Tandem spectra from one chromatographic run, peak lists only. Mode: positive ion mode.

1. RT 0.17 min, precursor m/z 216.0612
105.035 : 100
197.014 : 95
179.003 : 42
160.991 : 29
158.928 : 23
198.931 : 19
200.949 : 17
174.985 : 16
176.939 : 14
198.995 : 14

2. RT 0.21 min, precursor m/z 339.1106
337.105 : 100
308.907 : 11
295.920 : 10
290.896 : 9
105.035 : 9
339.107 : 5
313.929 : 5
314.929 : 5
272.888 : 5
299.906 : 4

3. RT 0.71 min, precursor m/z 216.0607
105.034 : 100
197.012 : 88
179.002 : 59
160.990 : 27
95.049 : 24
194.943 : 14
77.040 : 13
200.946 : 12
84.961 : 11
199.001 : 11

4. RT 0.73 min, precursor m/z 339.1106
337.106 : 100
308.908 : 10
105.034 : 9
290.892 : 6
339.114 : 6
295.917 : 6
299.902 : 5
163.074 : 5
313.928 : 4

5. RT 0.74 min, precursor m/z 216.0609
105.036 : 100
197.013 : 72
179.002 : 45
160.989 : 21
95.051 : 19
84.961 : 19
200.945 : 18
77.041 : 16
194.945 : 12
158.926 : 11

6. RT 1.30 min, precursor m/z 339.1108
337.106 : 100
290.901 : 11
163.075 : 8
308.907 : 7
105.034 : 4

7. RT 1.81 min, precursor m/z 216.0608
197.013 : 100
179.001 : 65
105.037 : 59
200.948 : 36
160.991 : 35
117.000 : 15
194.948 : 15
198.994 : 14
176.937 : 14
84.960 : 14

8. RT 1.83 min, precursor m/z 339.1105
337.104 : 100
308.907 : 12
290.898 : 9
105.035 : 7
339.108 : 5
313.927 : 4

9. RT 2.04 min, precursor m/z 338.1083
294.918 : 100
338.110 : 90
312.928 : 70
295.920 : 33
290.897 : 26
299.899 : 21
308.909 : 21
215.023 : 16
314.922 : 15
296.916 : 14

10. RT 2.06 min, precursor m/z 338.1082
294.919 : 100
338.107 : 88
312.930 : 88
276.908 : 34
308.910 : 29
313.928 : 26
296.916 : 24
310.912 : 23
299.904 : 15
314.930 : 15

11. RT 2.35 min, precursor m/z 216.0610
197.014 : 100
105.035 : 78
179.002 : 46
200.947 : 21
160.992 : 21
158.928 : 18
170.966 : 14
194.945 : 14
84.963 : 13
144.982 : 12

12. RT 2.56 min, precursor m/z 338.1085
294.918 : 100
338.109 : 93
312.929 : 52
290.899 : 22
276.907 : 18
308.906 : 17
215.022 : 17
317.930 : 14
269.919 : 14
295.914 : 14

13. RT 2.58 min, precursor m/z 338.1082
294.920 : 100
338.109 : 70
312.930 : 58
276.909 : 30
290.899 : 27
308.912 : 22
269.921 : 21
314.932 : 16
291.900 : 14
215.022 : 12

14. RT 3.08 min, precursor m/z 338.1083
338.107 : 100
294.919 : 90
312.930 : 67
276.909 : 41
308.907 : 23
314.930 : 19
309.905 : 13
215.023 : 13
290.899 : 12
260.917 : 11

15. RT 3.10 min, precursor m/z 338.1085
338.108 : 100
294.916 : 97
312.930 : 50
308.907 : 21
290.900 : 20
276.911 : 19
296.922 : 18
295.919 : 17
317.937 : 12
272.888 : 10

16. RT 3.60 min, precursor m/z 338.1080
294.919 : 100
338.109 : 71
312.927 : 48
276.909 : 38
308.906 : 26
296.916 : 22
278.908 : 16
295.922 : 12
317.937 : 12
309.903 : 11

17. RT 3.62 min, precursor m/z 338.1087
294.918 : 100
338.109 : 95
312.929 : 67
276.908 : 40
308.906 : 31
290.899 : 20
296.920 : 16
258.899 : 15
178.999 : 14
260.920 : 12

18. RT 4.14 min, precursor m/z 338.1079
338.109 : 100
312.929 : 81
294.918 : 74
314.924 : 31
276.909 : 29
308.907 : 29
277.903 : 18
290.899 : 17
269.918 : 17
260.918 : 14

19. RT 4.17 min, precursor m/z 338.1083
294.920 : 100
338.107 : 74
312.929 : 58
290.901 : 23
215.023 : 17
296.920 : 17
276.914 : 16
314.931 : 15
316.923 : 14
308.908 : 13

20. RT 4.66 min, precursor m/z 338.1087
338.107 : 100
312.930 : 45
294.921 : 45
308.907 : 42
269.919 : 21
276.902 : 18
290.904 : 17
313.927 : 14
197.013 : 14
258.962 : 13

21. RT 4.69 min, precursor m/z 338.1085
338.108 : 100
294.919 : 64
312.931 : 49
308.907 : 34
290.900 : 31
276.907 : 30
296.913 : 16
313.930 : 15

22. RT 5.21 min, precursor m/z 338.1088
338.107 : 100
312.929 : 66
294.920 : 64
308.911 : 38
290.895 : 30
326.916 : 25
299.904 : 19
314.930 : 18

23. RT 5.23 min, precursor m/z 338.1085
338.108 : 100
294.918 : 42
312.926 : 39
290.895 : 30
276.909 : 27
308.908 : 23
277.916 : 19
295.912 : 15
314.931 : 13

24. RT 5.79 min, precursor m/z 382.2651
171.065 : 100
382.265 : 91
173.081 : 37
368.870 : 17

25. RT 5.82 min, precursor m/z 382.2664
171.063 : 100
382.264 : 63
173.077 : 29
172.067 : 7

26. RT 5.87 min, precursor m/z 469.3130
469.315 : 100
259.115 : 32
215.090 : 7
171.064 : 6
261.132 : 4
173.075 : 3
260.122 : 3
337.105 : 3
217.105 : 2

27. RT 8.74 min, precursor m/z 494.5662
494.567 : 100
400.844 : 14
158.966 : 10
382.842 : 7
226.955 : 6
492.551 : 6
320.862 : 4

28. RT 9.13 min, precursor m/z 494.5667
494.565 : 100
158.966 : 18
400.846 : 8
90.976 : 7
226.951 : 5
382.835 : 4
184.890 : 3

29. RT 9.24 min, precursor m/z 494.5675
494.569 : 100
158.966 : 13
226.950 : 11
90.976 : 9
400.844 : 7
382.834 : 4
492.555 : 4
240.919 : 4
242.914 : 3
338.873 : 3

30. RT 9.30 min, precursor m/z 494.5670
494.567 : 100
158.965 : 13
226.950 : 10
90.978 : 10
360.852 : 5
240.918 : 5
300.893 : 3
492.538 : 3

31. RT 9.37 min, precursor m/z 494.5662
494.567 : 100
158.965 : 11
226.950 : 8
90.978 : 6
400.850 : 4
382.833 : 4
184.891 : 4
240.915 : 4
241.918 : 3
252.876 : 3

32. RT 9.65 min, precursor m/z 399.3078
399.309 : 100
129.989 : 11

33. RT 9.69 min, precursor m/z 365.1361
90.977 : 100
158.964 : 71
365.137 : 67
226.950 : 23
243.098 : 8

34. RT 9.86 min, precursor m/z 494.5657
494.566 : 100
158.964 : 15
226.951 : 12
90.979 : 7
187.036 : 4
270.310 : 2
241.916 : 2
342.849 : 2

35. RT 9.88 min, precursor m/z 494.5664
494.567 : 100
158.965 : 17
226.951 : 11
90.977 : 10
242.284 : 4
184.889 : 2
492.549 : 2
281.909 : 1
187.035 : 1

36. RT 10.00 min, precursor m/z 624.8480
622.030 : 100
623.032 : 16
540.006 : 10

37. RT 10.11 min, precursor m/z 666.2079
666.207 : 100
226.952 : 51
158.964 : 22
663.465 : 17
664.464 : 11
90.977 : 10
129.986 : 8
255.933 : 7
265.969 : 5
663.632 : 5

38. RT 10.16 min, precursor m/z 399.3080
399.309 : 100
129.987 : 19

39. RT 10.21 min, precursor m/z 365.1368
90.977 : 100
365.137 : 84
158.964 : 80
226.954 : 33
184.889 : 7
129.989 : 5
300.882 : 5

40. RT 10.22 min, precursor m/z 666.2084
666.208 : 100
226.953 : 51
158.965 : 15
663.467 : 9
90.978 : 9
265.963 : 9
663.443 : 7
129.989 : 7
651.955 : 7
664.469 : 6

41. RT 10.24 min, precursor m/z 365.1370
90.977 : 100
365.137 : 77
158.964 : 56
226.952 : 30
184.891 : 6
243.100 : 4

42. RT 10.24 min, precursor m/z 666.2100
666.210 : 100
226.951 : 64
158.966 : 29
90.977 : 15
265.963 : 13
282.278 : 12
663.456 : 9
129.988 : 6
362.932 : 5

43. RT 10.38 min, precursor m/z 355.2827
355.283 : 100
90.978 : 20
158.963 : 10
80.948 : 9
216.921 : 8
82.945 : 6
148.939 : 5

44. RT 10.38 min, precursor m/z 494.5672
494.566 : 100
158.965 : 15
90.979 : 15
226.953 : 13
270.315 : 3
492.558 : 2

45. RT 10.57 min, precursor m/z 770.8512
226.952 : 100
158.965 : 27
362.928 : 26
430.912 : 14
768.522 : 8
227.957 : 8
90.977 : 7
265.964 : 6
294.938 : 6
768.721 : 6

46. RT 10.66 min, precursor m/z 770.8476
226.952 : 100
362.926 : 23
158.965 : 19
430.916 : 15
294.940 : 11
768.522 : 8
265.964 : 6
90.977 : 5
227.954 : 5

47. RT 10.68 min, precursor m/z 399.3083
399.308 : 100
129.988 : 18
85.999 : 6

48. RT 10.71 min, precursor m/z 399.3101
399.309 : 100
129.987 : 14
90.977 : 5
158.965 : 5

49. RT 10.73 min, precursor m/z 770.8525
226.952 : 100
362.925 : 26
158.965 : 20
430.912 : 13
294.942 : 8
227.957 : 5
768.527 : 5
90.977 : 5
265.963 : 5
754.101 : 5

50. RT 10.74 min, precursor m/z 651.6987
337.104 : 100
651.697 : 77
226.952 : 31
338.110 : 28
243.942 : 12
158.964 : 12
90.979 : 6

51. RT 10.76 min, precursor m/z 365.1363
90.977 : 100
365.137 : 76
158.964 : 66
226.953 : 27

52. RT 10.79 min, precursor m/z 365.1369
90.977 : 100
158.965 : 76
365.138 : 69
226.951 : 19

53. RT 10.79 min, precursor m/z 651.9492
337.105 : 100
651.949 : 58
226.952 : 26
338.106 : 16
158.964 : 11
243.941 : 9
339.112 : 5

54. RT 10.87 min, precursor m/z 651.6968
337.104 : 100
651.698 : 62
226.951 : 29
338.110 : 17
158.965 : 10
243.944 : 7
90.977 : 4
648.444 : 4

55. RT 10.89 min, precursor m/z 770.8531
226.952 : 100
362.929 : 23
158.964 : 15
430.915 : 13
265.965 : 6
768.522 : 5
227.954 : 5
90.976 : 5
294.933 : 4
767.522 : 4

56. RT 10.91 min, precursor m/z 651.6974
337.105 : 100
651.694 : 79
226.951 : 27
338.107 : 18
158.965 : 14
243.941 : 9
648.449 : 6

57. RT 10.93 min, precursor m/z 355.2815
355.281 : 100
90.977 : 15
158.965 : 6
80.948 : 6
82.945 : 5

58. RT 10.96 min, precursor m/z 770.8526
226.952 : 100
362.925 : 22
158.965 : 12
430.913 : 11
294.940 : 9
768.513 : 6
768.274 : 4

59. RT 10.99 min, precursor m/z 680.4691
365.135 : 100
680.465 : 47
337.104 : 46
366.139 : 28
226.952 : 25
338.112 : 12
666.209 : 12
677.858 : 12
158.966 : 10
129.988 : 9

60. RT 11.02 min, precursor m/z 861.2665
861.264 : 100
226.951 : 12
841.573 : 7
158.964 : 4
841.328 : 4
841.822 : 4
830.568 : 4
243.941 : 3
842.086 : 3
265.967 : 3

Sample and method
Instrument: impact
Run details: run type: blank; method: C18 reverse phase, positive ESI, Bruker Maxis Impact
Data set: SEED Grants - - Fecal
